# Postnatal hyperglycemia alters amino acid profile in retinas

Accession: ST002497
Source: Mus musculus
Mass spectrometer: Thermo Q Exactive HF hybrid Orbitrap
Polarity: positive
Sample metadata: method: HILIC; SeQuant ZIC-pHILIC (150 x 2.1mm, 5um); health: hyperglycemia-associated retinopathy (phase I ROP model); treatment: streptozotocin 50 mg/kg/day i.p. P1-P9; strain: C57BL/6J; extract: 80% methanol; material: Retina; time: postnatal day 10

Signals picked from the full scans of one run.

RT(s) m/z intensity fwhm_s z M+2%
1024 321.9693 7.1e4 14 - -
1024 464.0176 6.9e4 26 - -
1024 100.1305 3.9e4 35 - -
1024 189.1118 3.6e4 21 - -
1025 555.1466 2.3e5 17 1 -
1025 308.0907 1.1e5 21 1 -
1025 423.0319 5.5e4 21 - -
1025 464.0076 4.3e4 28 - -
1027 161.1284 2.8e5 22 - -
1027 144.1019 4.4e4 21 - -
1028 243.1575 2.4e5 22 2 -
1029 234.0769 2.1e5 144 - -
1029 388.0223 1.6e5 26 1 -
1029 83.0862 8.2e4 42 - -
1029 410.0043 4.8e4 28 - -
1029 485.9995 4.0e4 29 - -
1031 250.0508 3.2e4 15 - -
1035 152.0917 4.9e4 135 - -
1035 100.0943 3.8e4 46 - -
1035 193.0947 3.7e4 24 - -
1036 262.9066 4.3e4 103 - -
1038 183.9745 3.8e4 107 - -
1038 236.9979 3.4e4 109 - -
1042 164.9300 2.4e5 107 - -
1043 142.9481 3.2e5 108 - -
1052 220.9252 7.3e4 107 - -
1053 70.0659 1.1e5 30 - -
1053 177.0869 5.4e4 25 - -
1054 217.9500 5.0e4 108 - -
1056 177.0610 7.7e4 22 - -
1057 134.1005 2.4e5 25 1 -
1057 155.0790 2.1e5 25 1 -
1058 217.0534 3.4e4 25 - -
1061 133.0692 4.4e4 14 - -
1064 779.3367 3.2e4 25 - -
1065 714.5598 1.2e5 46 - -
1065 659.8253 1.2e5 40 - -
1065 714.4766 9.7e4 38 - -
1065 612.8386 5.5e4 35 - -
1065 239.9319 4.5e4 107 - -
1065 612.9816 3.7e4 25 - -
1067 659.7482 1.2e5 40 - -
1068 779.7933 4.0e4 56 - -
1069 715.0609 4.9e4 38 - -
1071 659.9021 9.4e4 31 - -
1071 659.9795 8.4e4 29 - -
1071 779.5194 7.7e4 36 - -
1071 612.7666 6.1e4 47 - -
1071 779.8835 3.8e4 21 - -
1072 714.7271 1.5e5 46 - -
1072 714.6434 1.5e5 46 - -
1072 660.2101 4.6e4 10 - -
1072 242.9071 3.9e4 107 - -
1074 714.3923 4.3e4 15 - -
1075 142.9386 8.6e4 108 - -
1075 659.5940 7.5e4 22 - -
1075 186.9118 6.7e4 104 - -
1075 660.0569 6.4e4 22 - -
1075 779.4281 6.1e4 37 - -
1075 779.6109 5.8e4 49 - -
1075 612.6237 5.8e4 10 - -
1075 612.5514 4.5e4 14 2 -
1075 660.1335 3.7e4 46 - -
1076 164.9205 1.0e5 107 - -
1076 659.6711 9.7e4 32 - -
1076 612.6949 6.9e4 33 - -
1076 612.9096 5.5e4 11 - -
1076 659.5170 3.3e4 21 - -
1078 714.8939 1.1e5 38 - -
1078 714.9774 7.2e4 36 - -
1079 714.8102 1.3e5 40 - -
1079 779.7020 5.2e4 35 - -
1079 857.3704 3.3e4 31 - -
1084 130.0864 6.3e4 24 - -
1085 112.0873 8.8e4 69 - -
1085 473.1015 4.1e4 14 - -
1085 84.0814 3.5e4 25 - -
1085 183.1103 3.1e4 22 - -
1086 255.0972 1.5e5 36 - -
1086 451.1194 6.7e4 14 1 -
1088 123.0555 8.7e4 60 - -
1090 144.1020 9.0e4 25 - -
1090 705.2236 3.5e4 11 - -
1093 246.1100 6.2e4 6 - -
1100 144.1076 4.3e4 21 - -
1100 290.1447 3.3e4 21 - -
1102 247.1784 9.7e4 22 - -
1102 124.0961 9.2e4 21 - -
1102 229.1545 6.4e4 19 - -
1102 612.7673 4.0e4 4 - -
1103 268.1627 9.4e4 21 1 -
1104 246.2516 9.0e4 21 1 -
1104 106.9720 4.1e4 114 - -
1104 238.8978 3.2e4 103 - -
1106 144.9275 5.7e4 107 - -
1106 226.9042 3.6e4 103 - -
1111 325.1602 4.9e4 26 - -
1114 268.8930 5.2e4 103 - -
1115 162.9290 8.2e4 105 - -
1117 168.9460 1.5e5 104 - -
1117 137.9839 1.2e5 112 - -
1117 234.9176 7.1e4 104 - -
1117 96.9579 4.5e4 107 - -
1120 204.9129 3.9e4 104 - -
1122 202.9214 1.3e5 105 - -
1122 203.9555 7.7e4 107 - -
1125 136.9499 4.0e4 104 - -
1126 130.0974 3.6e4 44 - -
1126 105.1027 3.5e4 119 - -
1129 88.0876 5.0e4 29 - -
1139 297.0406 4.6e4 47 - -
1142 147.1444 1.9e5 6 - -
1142 225.0518 3.8e4 40 - -
1142 291.0235 3.6e4 43 - -
1143 231.0689 1.9e5 40 - -
1143 311.0350 5.6e4 37 - -
1143 192.0797 5.2e4 27 - -
1145 289.0437 4.4e4 36 - -
1146 170.0980 1.1e5 11 1 -
1146 130.1126 7.0e4 11 - -
1147 337.1817 1.1e5 20 - -
1147 266.0783 5.8e4 41 - -
1147 267.0617 4.7e4 34 - -
1147 230.0954 4.1e4 40 - -
1149 289.0531 7.7e4 36 - -
1149 267.1124 6.7e4 33 - -
1149 353.1466 4.2e4 25 - -
1149 527.2517 4.0e4 19 - -
1149 84.0672 3.4e4 8 - -
1149 267.0711 3.3e4 26 - -
1150 154.1299 3.2e4 20 - -
1151 129.1024 3.0e5 23 1 -
1151 148.1098 2.0e5 23 1 -
1151 177.1087 1.6e5 26 - -
1151 226.0859 6.6e4 29 - -
1151 257.1525 6.4e4 31 1 -
1151 185.0684 4.2e4 23 - -
1151 212.1503 3.5e4 18 - -
1153 147.1451 3.0e5 18 1 -
1153 293.2178 2.3e5 18 - -
1153 359.1636 1.8e5 22 1 -
1153 315.1998 1.3e5 18 - -
1153 154.1236 1.2e5 23 - -
1153 112.0761 3.4e4 26 - -
1154 257.9323 1.1e5 20 - -
1154 359.2035 7.2e4 26 - -
1154 331.1647 5.4e4 22 - -
1154 366.2144 4.9e4 25 - -
1154 199.1165 4.7e4 20 - -
1154 301.2321 4.3e4 13 - -
1155 147.0807 3.2e5 23 1 -
1155 130.0598 7.9e4 20 - -
1155 199.0905 6.1e4 31 - -
1157 90.0951 2.7e5 26 - -
1157 84.0675 3.4e4 12 - -
1158 212.0382 3.2e4 17 - -
1159 102.0918 1.3e5 23 - -
1161 128.0708 1.3e5 31 - -
1161 99.0922 9.9e4 20 - -
1161 354.9253 6.6e4 19 - -
1162 100.0762 8.6e4 25 - -
1165 337.8987 1.2e5 19 - -
1165 342.8542 3.5e4 19 - -
1166 364.8363 3.4e4 18 - -
1177 252.1627 1.8e5 24 2 -
1180 142.9481 1.9e5 222 - -
1184 217.9500 3.8e4 207 - -
1190 175.0762 1.1e5 7 - -
1202 175.2444 4.0e4 19 - -
1202 174.9920 3.7e4 15 - -
1202 233.9146 3.7e4 276 - -
1205 175.0778 3.4e5 12 1 -
1205 158.0923 1.6e5 28 - -
1205 185.0825 6.4e4 11 - -
1205 185.1736 6.4e4 31 - -
1205 276.0739 3.7e4 25 - -
1206 116.0709 2.9e5 38 1 -
1206 349.2301 1.6e5 16 1 -
1206 188.1756 1.3e5 195 1 -
1206 259.0749 6.4e4 24 - -
1206 317.0591 3.7e4 24 - -
1206 325.0466 3.2e4 20 - -
1207 219.1085 3.3e5 23 1 -
1207 386.2063 1.2e5 23 1 -
1207 185.1721 8.4e4 21 - -
1207 229.0907 5.8e4 24 - -
1207 371.2120 3.9e4 16 - -
1209 359.2386 6.3e4 21 - -
1210 175.0764 3.9e5 11 1 -
1210 219.0825 3.3e5 24 1 -
1210 254.0920 5.5e4 27 - -
1211 185.0809 9.2e4 12 - -
1211 229.1167 6.5e4 21 - -
1211 162.9844 4.7e4 510 - -
1211 241.0643 4.2e4 21 - -
1211 122.0846 3.6e4 31 - -
1213 130.0975 3.6e5 34 1 -
1213 207.1089 1.4e5 24 - -
1213 184.1301 1.1e5 31 - -
1213 175.2452 3.5e4 8 - -
1213 187.1309 3.1e4 31 - -
1214 177.1252 5.9e4 27 - -
1215 175.0780 2.3e5 17 - -
1215 70.0658 6.0e4 38 - -
1215 175.0358 3.1e4 9 - -
1219 175.1608 3.4e5 11 - -
1219 138.1053 6.1e4 34 - -
1225 127.0979 1.7e5 30 - -
1232 175.1611 1.2e5 10 - -
1244 164.9300 1.5e5 270 - -
1246 220.9252 4.6e4 172 - -
1246 239.9318 3.4e4 168 - -
1276 123.0406 8.0e4 536 - -
1276 142.9386 7.8e4 200 - -
1304 180.0443 1.1e5 541 - -
1319 97.9919 2.3e5 489 - -
1319 164.9205 9.9e4 232 - -
1319 105.1027 3.8e4 278 - -
1320 137.9839 1.4e5 241 - -
1322 157.1699 9.0e4 111 1 -
1322 136.9499 5.5e4 220 - -
1329 203.9555 9.3e4 266 - -
1331 193.0947 3.1e4 172 - -
1342 96.9579 5.7e4 266 - -
1345 382.3161 4.7e4 223 - -
1351 197.0168 4.2e4 210 - -
1353 143.0396 1.9e5 215 - -
1370 162.9290 1.2e5 226 - -
1370 297.9600 3.2e4 177 - -
1377 204.9129 5.2e4 225 - -
1391 186.9439 3.4e4 235 - -
1392 202.9215 2.2e5 223 - -
1392 119.0399 9.7e4 191 - -
1392 186.9118 5.5e4 277 - -
1402 308.8857 5.8e4 89 - -
1405 268.8931 1.2e5 194 - -
1418 181.9388 3.3e4 26 - -
1424 374.8576 3.3e4 86 - -
1431 116.0822 3.1e4 39 - -
1434 226.9043 4.2e4 234 - -
1434 270.8846 3.8e4 102 - -
1436 250.0508 5.4e4 151 - -
1449 128.9799 4.9e4 25 - -
1455 128.9270 7.6e4 8 - -
1455 537.8741 4.6e4 45 - -
1459 128.9802 1.4e5 9 - -
1461 128.9274 1.8e5 6 - -
1461 621.8567 1.0e5 44 - -
1465 663.8479 1.0e5 42 1 -
1465 256.0585 8.3e4 31 - -
1465 842.8037 5.9e4 37 - -
1465 685.8298 4.5e4 39 - -
1466 128.9796 3.5e5 13 - -
1466 359.2401 5.5e4 163 - -
1467 705.8392 9.7e4 39 1 -
1467 168.9849 7.4e4 25 - -
1467 676.8114 4.0e4 45 - -
1467 915.7952 3.5e4 38 - -
1469 610.8655 1.9e5 29 1 -
1469 104.0087 1.6e5 24 - -
1469 446.8459 1.4e5 42 - -
1469 800.8124 1.2e5 38 1 -
1469 212.0324 9.0e4 25 - -
1469 884.7950 7.5e4 39 1 -
1469 747.8302 7.0e4 38 - -
1469 727.8210 4.1e4 37 - -
1469 614.8111 3.8e4 37 - -
1469 811.8034 3.2e4 35 - -
1470 424.8639 1.3e5 39 - -
1470 674.8388 7.8e4 39 - -
1470 486.8386 7.5e4 45 - -
1470 168.9057 7.2e4 18 - -
1470 129.0331 6.6e4 5 - -
1470 128.8733 5.8e4 9 - -
1470 140.9713 5.6e4 37 - -
1470 170.9500 5.0e4 22 - -
1470 769.8120 4.1e4 37 - -
1470 209.9722 3.6e4 16 - -
1470 234.9816 3.3e4 22 - -
1471 926.7861 4.3e4 34 - -
1471 166.9747 4.3e4 30 - -
1471 234.8519 3.4e4 18 - -
1474 402.8820 3.0e5 27 1 -
1474 234.0768 2.7e5 52 - -
1474 442.9005 2.6e5 21 - -
1474 380.8741 2.3e5 37 - -
1474 486.8646 1.5e5 38 1 -
1474 570.8471 9.0e4 45 - -
1474 190.9535 6.8e4 18 - -
1474 654.8295 6.8e4 44 - -
1474 738.8121 3.6e4 42 - -
1474 643.8385 3.3e4 42 - -
1474 275.9391 3.3e4 20 - -
1474 853.7947 3.3e4 35 - -
1474 420.8667 3.2e4 42 - -
1474 354.8947 3.1e4 31 - -
1475 130.9576 2.6e5 24 - -
1475 464.8826 2.4e5 25 1 4
1475 252.9279 2.3e5 20 - -
1475 632.8477 1.6e5 42 1 -
1475 694.8480 1.2e5 40 - -
1475 169.9798 9.7e4 18 - -
1475 758.8213 6.1e4 38 - -
1475 508.8468 5.6e4 42 - -
1475 968.7769 5.3e4 35 - -
1475 530.8286 3.8e4 44 - -
1475 636.7932 3.1e4 42 - -
1477 147.9979 2.8e5 24 - -
1477 548.8651 2.2e5 40 1 4
1477 716.8300 1.4e5 41 - -
1477 314.9022 8.4e4 21 - -
1477 579.8654 7.8e4 45 1 -
1477 552.8105 5.8e4 44 - -
1477 590.8564 5.4e4 44 - -
1477 873.8040 4.3e4 34 - -
1477 592.8291 4.1e4 42 - -
1477 862.8128 3.5e4 38 - -
1477 822.7944 3.5e4 37 - -
1478 789.8212 7.6e4 30 - -
1478 778.8305 7.5e4 39 - -
1478 831.8124 4.6e4 37 1 -
1478 601.8474 4.1e4 41 - -
1486 128.9273 1.7e5 8 - -
1491 671.8354 3.7e4 8 - -
1491 629.8437 3.4e4 11 - -
1492 648.8221 4.6e4 8 - -
1492 564.8396 4.2e4 10 - -
1494 334.8737 1.0e5 11 - -
1494 396.8743 7.8e4 11 - -
1494 542.8574 7.5e4 10 - -
1494 356.8556 6.9e4 11 - -
1494 396.8485 4.2e4 10 - -
1494 480.8568 4.0e4 11 - -
1494 458.8748 3.3e4 10 - -
1495 250.8915 3.1e5 11 - -
1495 290.8839 1.5e5 11 - -
1495 312.8918 1.1e5 13 - -
1495 228.9096 5.3e4 13 - -
1495 374.8923 4.2e4 13 - -
1495 418.8561 3.9e4 10 - -
1495 290.9098 3.7e4 13 - -
1497 558.8315 5.2e4 9 - -
1497 372.8297 4.5e4 9 - -
1498 306.8579 9.3e4 9 - -
1498 328.8658 8.4e4 10 - -
1498 350.8477 5.9e4 10 - -
1498 412.8482 5.2e4 10 - -
1498 474.8489 3.2e4 9 - -
1500 266.8654 2.1e5 10 - -
1500 574.8054 5.3e4 9 - -
1500 306.8837 4.2e4 12 - -
1500 202.8918 4.2e4 12 - -
1500 388.8037 3.2e4 9 - -
1501 200.8937 3.8e5 12 - -
1501 84.9119 2.3e5 30 - -
1501 86.9093 9.2e4 28 - -
1501 80.9544 8.7e4 24 - -
1501 322.8318 5.9e4 8 - -
1501 428.8222 5.0e4 8 - -
1501 366.8217 4.7e4 8 - -
1501 244.8835 4.6e4 10 - -
1501 490.8228 3.4e4 8 - -
1503 282.8393 2.1e5 10 - -
1503 122.9457 1.4e5 24 - -
1503 344.8397 8.4e4 10 - -
1503 590.7795 4.7e4 9 - -
1503 506.7969 4.4e4 9 - -
1503 338.8057 4.4e4 11 - -
1503 382.7955 4.3e4 11 - -
1503 284.8374 3.7e4 13 - -
1504 444.7961 5.5e4 9 - -
1504 606.7534 5.3e4 10 - -
1505 644.7093 3.1e4 10 - -
1510 94.9131 7.9e4 13 - -
1512 162.8993 3.6e5 43 - -
1514 94.9467 2.0e5 4 - -
1518 94.9133 2.6e5 12 - -
1518 260.8572 1.7e5 39 - -
1518 198.9225 1.0e5 51 - -
1518 218.8656 8.4e4 41 - -
1518 460.7698 6.9e4 38 - -
1518 252.0491 5.1e4 42 - -
1518 354.7794 5.0e4 55 - -
1518 96.9107 4.5e4 12 - -
1518 277.0944 3.1e4 57 - -
1519 216.8675 3.9e5 39 - -
1519 94.9136 2.7e5 7 - -
1519 360.8133 1.5e5 34 - -
1519 322.8575 1.0e5 38 - -
1519 288.0063 8.7e4 53 - -
1519 300.8112 8.5e4 36 - -
1519 622.7269 7.0e4 55 - -
1519 522.7705 6.5e4 38 - -
1519 398.7694 5.1e4 38 - -
1519 262.8553 4.7e4 34 - -
1519 94.9803 4.2e4 18 - -
1519 172.9193 4.1e4 35 - -
1521 94.9467 3.0e5 8 - -
1521 176.9170 2.6e5 8 - -
1521 140.9174 1.9e5 29 - -
